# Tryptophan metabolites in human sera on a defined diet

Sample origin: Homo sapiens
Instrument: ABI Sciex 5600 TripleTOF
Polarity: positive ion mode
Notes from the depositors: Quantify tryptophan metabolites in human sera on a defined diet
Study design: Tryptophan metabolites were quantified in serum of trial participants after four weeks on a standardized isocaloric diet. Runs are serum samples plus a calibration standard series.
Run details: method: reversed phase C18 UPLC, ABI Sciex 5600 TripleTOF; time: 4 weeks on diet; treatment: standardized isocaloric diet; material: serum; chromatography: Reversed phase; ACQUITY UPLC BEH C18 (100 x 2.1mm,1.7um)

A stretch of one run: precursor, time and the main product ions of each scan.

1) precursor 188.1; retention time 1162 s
# S (over 25%)
93.0 146.8 188.0
# M (5 to 25%)
101.9 146.9 152.0

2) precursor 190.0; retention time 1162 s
# S (over 25%)
72.9 103.9 149.8
# M (5 to 25%)
55.9

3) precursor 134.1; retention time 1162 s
# S (over 25%)
57.9 64.9 74.9
# M (5 to 25%)
55.9 65.0 74.9

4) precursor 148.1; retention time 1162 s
# S (over 25%)
61.9

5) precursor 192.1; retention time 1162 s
# S (over 25%)
51.9 55.9 56.9

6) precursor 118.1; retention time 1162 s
# S (over 25%)
55.9 58.0 59.9 71.9 72.9
# M (5 to 25%)
55.9 57.9 59.0 76.9 118.0
# W (up to 5%)
76.9

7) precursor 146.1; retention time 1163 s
# S (over 25%)
55.9 56.9 71.9 72.9 100.9
# M (5 to 25%)
59.9 100.9 101.9

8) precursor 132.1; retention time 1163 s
# S (over 25%)
55.9 62.9 63.0 72.9 72.9 73.9 88.0 90.9 90.9 90.9 103.9 131.9
# M (5 to 25%)
67.9 73.9 89.9 89.9 132.0

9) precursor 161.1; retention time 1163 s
# S (over 25%)
57.9 84.9
# M (5 to 25%)
51.0 55.9 56.9 56.9 61.0 73.9 98.9 101.9

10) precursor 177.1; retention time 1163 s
# S (over 25%)
55.9 72.9 89.9 96.9 117.9 149.0
# M (5 to 25%)
56.9 57.9 67.0 71.9 77.0 94.9 95.0 107.0 112.9 113.9 135.9 158.9
# W (up to 5%)
59.9 60.0 67.0 97.9

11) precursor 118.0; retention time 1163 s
# S (over 25%)
55.9 58.0 59.9 72.9 76.9 118.0
# M (5 to 25%)
57.9 71.9 71.9 72.0 89.9 118.0
# W (up to 5%)
56.0 58.9

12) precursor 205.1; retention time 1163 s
# S (over 25%)
55.9 72.9 84.9 91.0 145.9
